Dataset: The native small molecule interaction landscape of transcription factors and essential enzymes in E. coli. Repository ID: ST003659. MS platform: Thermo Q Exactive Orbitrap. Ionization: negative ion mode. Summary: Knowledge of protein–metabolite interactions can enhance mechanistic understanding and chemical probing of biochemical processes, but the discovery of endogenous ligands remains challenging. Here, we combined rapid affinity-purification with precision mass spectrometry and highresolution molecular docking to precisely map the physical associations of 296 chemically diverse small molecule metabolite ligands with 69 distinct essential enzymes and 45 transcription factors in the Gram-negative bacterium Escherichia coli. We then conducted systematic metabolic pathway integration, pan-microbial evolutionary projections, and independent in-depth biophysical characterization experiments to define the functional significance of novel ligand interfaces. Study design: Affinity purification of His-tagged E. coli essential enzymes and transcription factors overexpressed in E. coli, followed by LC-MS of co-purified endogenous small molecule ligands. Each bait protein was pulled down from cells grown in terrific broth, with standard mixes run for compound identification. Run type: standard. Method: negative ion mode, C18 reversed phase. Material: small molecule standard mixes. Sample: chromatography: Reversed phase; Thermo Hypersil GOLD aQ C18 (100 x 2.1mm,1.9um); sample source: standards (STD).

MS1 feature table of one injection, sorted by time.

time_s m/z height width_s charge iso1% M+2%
38 458.887 2.4e5 15 - - -
38 558.834 2.4e5 17 - - -
38 214.948 2.1e5 9 - - -
38 524.797 1.8e5 17 - - -
38 570.850 1.7e5 18 - - -
38 360.901 1.6e5 14 - - -
38 541.783 1.4e5 15 - - -
38 175.017 1.4e5 19 - - -
38 432.849 1.4e5 17 - - -
39 472.849 6.4e5 15 1 18 -
39 376.878 2.9e5 17 - - -
39 456.871 2.6e5 11 - - -
39 274.903 1.7e5 20 - - -
39 478.841 1.6e5 12 - - -
40 322.024 8.3e5 6 1 12 -
40 504.808 4.6e5 20 - - -
40 260.045 3.7e5 5 - - -
40 451.982 3.5e5 6 - - -
40 265.058 3.1e5 4 - - -
40 622.746 2.5e5 19 - - -
40 390.002 2.2e5 4 - - -
40 392.842 2.1e5 16 - - -
40 405.976 2.1e5 6 - - -
40 589.776 1.6e5 15 - - -
40 444.853 1.6e5 18 - - -
40 522.818 1.6e5 17 - - -
40 360.888 1.5e5 20 - - -
40 316.911 1.3e5 17 - - -
41 192.066 2.3e6 6 1 11 -
41 262.939 7.5e5 27 - - -
41 349.010 3.5e5 4 - - -
41 276.019 3.2e5 6 - - -
41 370.890 2.4e5 24 - - -
41 417.833 2.0e5 17 2 39 -
41 496.819 1.8e5 17 - - -
41 540.776 1.7e5 16 - - -
42 478.828 1.5e5 19 - - -
43 556.805 1.9e5 24 - - -
43 468.814 1.4e5 14 - - -
44 308.891 6.4e5 25 - - -
44 490.846 4.4e5 20 - - -
44 488.831 3.8e5 19 - - -
44 400.840 3.6e5 19 - - -
44 532.786 1.6e5 16 - - -
44 350.867 1.4e5 15 - - -
45 378.882 1.3e6 22 - - -
45 362.904 1.2e6 21 1 16 19
45 296.992 2.5e5 6 - - -
45 538.793 2.3e5 20 - - -
45 364.967 1.9e5 6 - - -
45 418.842 1.7e5 7 - - -
45 572.780 1.7e5 23 - - -
45 654.720 1.5e5 18 1 59 -
45 233.947 1.3e5 22 - - -
46 167.034 6.1e6 8 1 8 -
46 476.813 3.2e5 18 - - -
46 152.010 3.1e5 8 - - -
46 346.927 2.7e5 21 - - -
46 409.845 1.9e5 16 - - -
46 349.859 1.5e5 17 - - -
46 335.861 1.5e5 20 - - -
46 250.920 1.3e5 20 - - -
47 295.013 7.0e5 6 1 13 -
47 424.971 3.1e5 5 - - -
48 386.868 2.6e5 25 - - -
48 526.777 2.1e5 16 - - -
48 396.976 1.7e5 6 - - -
48 312.921 1.3e5 30 - - -
48 444.822 1.3e5 20 - - -
49 410.854 1.2e6 20 - - -
49 470.820 5.2e5 22 - - -
49 225.051 2.7e5 8 - - -
49 510.799 1.8e5 18 - - -
49 315.871 1.6e5 18 - - -
49 578.775 1.5e5 19 - - -
49 494.806 1.5e5 18 - - -
49 248.924 4.4e6 22 1 4 -
49 232.946 1.1e6 24 - - -
49 208.960 8.4e5 30 - - -
49 376.866 7.6e5 21 - - -
49 334.910 6.4e5 18 1 15 19
49 326.901 4.2e5 23 - - -
49 394.876 3.5e5 21 1 21 27
49 492.790 2.9e5 17 - - -
49 214.027 2.6e5 6 - - -
49 454.843 2.4e5 25 - - -
49 350.887 2.3e5 17 - - -
49 285.888 2.1e5 15 - - -
49 323.869 1.3e5 18 - - -
50 442.825 4.7e5 16 1 12 -
50 374.850 2.3e5 15 - - -
50 252.917 2.3e5 20 - - -
50 426.848 2.2e5 19 1 31 30
50 408.839 1.5e5 9 - - -
51 224.938 1.9e6 26 - - -
51 234.944 4.5e5 21 - - -
51 382.859 4.0e5 13 - - -
51 322.893 2.4e5 13 - - -
51 364.847 1.6e5 10 - - -
51 366.881 1.6e5 15 - - -
52 220.929 1.7e6 18 1 2 -
52 204.951 4.4e5 20 1 13 66
52 178.932 3.5e5 21 - - -
52 354.864 2.6e5 10 - - -
52 414.831 2.1e5 10 - - -
52 282.929 1.4e5 18 - - -
53 193.050 5.7e5 9 1 11 -
53 280.896 4.7e5 15 - - -
53 195.066 4.5e5 8 1 12 -
53 294.897 1.8e5 10 - - -
53 210.958 1.7e5 33 - - -
53 240.933 1.3e5 32 - - -
54 386.835 1.7e5 10 - - -
55 241.083 4.0e6 6 1 11 -
55 287.089 2.3e6 5 1 12 2
55 277.060 3.6e5 4 - - -
55 371.041 3.0e5 4 1 12 -
55 180.965 3.0e5 30 1 13 -
55 325.036 2.5e5 5 - - -
55 176.956 2.0e5 17 1 15 -
55 297.040 1.3e5 7 - - -
56 196.943 1.1e6 179 - - -
56 192.934 6.6e5 18 - - -
56 256.910 5.0e5 27 - - -
56 252.901 3.5e5 16 - - -
56 178.954 2.5e5 17 - - -
57 165.018 5.4e5 22 1 9 -
57 164.938 5.1e5 25 - - -
57 224.906 3.6e5 30 - - -
57 150.937 2.8e5 25 - - -
57 333.062 2.2e5 25 1 18 -
57 358.841 1.9e5 16 - - -
57 222.929 1.8e5 22 - - -
57 267.019 1.4e5 8 - - -
57 238.907 1.4e5 33 - - -
63 168.948 1.9e5 120 - - -
64 172.957 8.3e5 189 - - -
64 329.067 4.3e5 19 1 19 -
65 172.039 2.6e5 33 - - -
93 289.072 3.3e5 15 1 15 -
94 273.040 3.4e5 6 1 6 -
94 275.056 2.5e5 7 1 13 -
102 329.000 1.3e7 6 1 13 36
102 285.010 3.2e6 6 1 11 35
102 384.958 4.1e5 6 1 14 36
102 458.958 2.7e5 6 1 15 37
102 350.982 1.8e5 6 1 11 35
102 332.993 1.7e5 6 1 16 -
103 412.952 3.2e5 6 1 15 40
108 285.077 2.2e5 13 1 19 -
109 393.098 1.3e5 9 1 25 -
118 317.103 1.4e5 13 1 18 -
122 289.072 1.8e6 9 1 16 2
129 243.066 7.1e5 13 1 16 -
132 275.093 1.4e5 25 - - -
133 315.088 2.7e5 29 - - -
150 289.108 4.3e5 7 1 18 -
150 313.112 1.4e5 88 1 17 -
159 453.134 1.7e5 5 1 31 -
161 289.108 4.5e5 5 1 17 -
161 257.082 2.6e5 7 1 20 -
161 242.058 1.7e5 5 - - -
163 366.055 2.7e6 5 1 19 4
163 210.904 1.3e5 203 - - -
164 368.071 6.4e5 5 1 19 -
164 213.055 2.4e5 4 - - -
164 184.052 1.8e5 4 - - -
165 228.915 1.4e5 179 - - -
167 485.160 8.1e5 5 1 31 6
167 531.166 2.1e5 5 1 30 -
168 369.980 8.8e5 19 1 8 5
169 154.946 4.0e5 188 - - -
169 243.066 2.0e5 14 1 15 -
173 412.097 2.7e5 5 1 28 -
173 419.113 1.8e5 5 1 27 -
179 335.998 2.1e5 23 - - -
180 227.071 4.2e7 6 1 15 1
180 185.060 4.0e5 5 1 14 -
180 378.882 2.0e5 182 - - -
180 341.143 1.6e5 52 - - -
180 183.080 1.6e5 5 - - -
180 334.910 1.3e5 83 - - -
181 213.055 1.7e5 8 - - -
182 442.825 1.7e5 128 1 15 -
183 296.951 4.9e5 27 1 7 -
183 280.974 3.4e5 27 1 12 -
183 232.946 2.8e5 124 - - -
183 272.056 2.7e5 4 - - -
183 218.967 1.5e5 98 - - -
183 354.864 1.5e5 102 - - -
183 376.866 1.4e5 95 - - -
184 166.993 1.4e7 28 1 3 -
184 334.994 3.1e6 23 - - -
184 212.998 2.1e6 28 1 6 -
184 248.924 1.6e6 168 1 4 -
184 260.941 5.8e5 148 - - -
184 280.896 3.5e5 151 - - -
184 206.949 3.4e5 110 - - -
184 192.970 1.9e5 86 - - -
184 362.905 1.7e5 121 1 17 -
